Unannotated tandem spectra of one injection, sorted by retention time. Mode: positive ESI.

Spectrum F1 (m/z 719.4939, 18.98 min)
184.182|10 205.136|28 212.184|20 341.242|44 342.233|14 363.218|11 454.331|40 455.334|12 575.555|100 576.557|43 577.564|40 578.583|13 678.468|9 713.471|10

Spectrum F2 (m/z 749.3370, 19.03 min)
103.133|17 121.115|10 131.055|9 341.238|15 371.204|7 454.336|13 475.799|7 604.609|11 613.323|10 659.337|22 703.333|9 747.425|7 747.584|8 749.337|100

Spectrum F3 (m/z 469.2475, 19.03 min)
96.054|9 153.032|7 155.132|11 171.088|7 173.095|8 177.144|8 184.038|8 220.068|8 234.106|8 239.106|8 304.220|7 327.251|7 337.221|7 469.246|100

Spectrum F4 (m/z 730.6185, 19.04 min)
163.163|9 212.185|31 297.160|8 376.204|8 383.206|8 392.272|7 589.573|100 590.567|45 591.596|24 617.426|7 696.489|9 701.977|8 703.482|8 717.941|8

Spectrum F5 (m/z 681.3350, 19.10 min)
143.089|4 145.046|3 169.148|4 195.081|4 233.218|3 297.191|3 337.272|3 346.186|3 349.136|3 545.323|5 591.335|14 592.331|11 635.328|7 681.335|100

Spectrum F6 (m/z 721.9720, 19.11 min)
187.121|5 205.138|7 212.183|17 237.126|6 255.197|4 341.234|10 363.220|6 454.327|8 567.421|9 577.572|36 578.577|19 655.456|7 678.448|5 721.970|100

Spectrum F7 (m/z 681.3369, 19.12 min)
143.085|4 173.117|3 267.135|3 273.700|3 321.264|3 537.246|3 545.328|4 589.317|4 591.333|18 592.340|7 593.324|4 635.325|7 636.307|4 681.338|100

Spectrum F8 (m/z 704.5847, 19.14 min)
135.130|6 184.186|10 205.137|6 212.184|20 213.184|8 239.258|9 294.306|8 300.217|6 341.239|20 342.241|11 454.338|10 563.554|100 564.559|48 565.562|11

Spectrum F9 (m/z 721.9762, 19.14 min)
184.183|5 205.132|6 212.181|7 213.180|5 341.231|6 342.243|9 363.222|9 454.347|13 577.571|33 578.578|20 585.546|6 678.952|5 712.963|7 721.976|100

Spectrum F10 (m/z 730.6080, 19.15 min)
97.106|7 107.092|6 185.069|6 212.191|10 265.274|9 294.305|21 412.187|6 564.570|7 589.574|100 590.575|27 591.589|10 714.956|7 723.954|8 727.555|7

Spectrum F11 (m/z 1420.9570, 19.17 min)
567.422|4 695.496|3 783.531|2 863.611|4 994.716|4 995.715|3 1176.844|4 1177.826|3 1178.841|3 1293.929|6 1294.933|5 1295.921|6 1398.986|2 1420.957|100

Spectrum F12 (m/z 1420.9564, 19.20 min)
567.421|3 863.593|4 864.632|3 994.707|3 995.705|3 1176.840|4 1177.824|5 1178.846|3 1196.847|3 1293.918|7 1294.929|5 1295.925|5 1399.974|4 1420.954|100

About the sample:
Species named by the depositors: Colostethus panamansis
Instrument: maXis
Sample: extract: ethyl acetate; medium: R2A broth; setting: ventral skin
Dataset: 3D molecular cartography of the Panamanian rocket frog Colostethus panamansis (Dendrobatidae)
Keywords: Colostethus panamansis, 3D molecular cartography, skin-associated bacteria
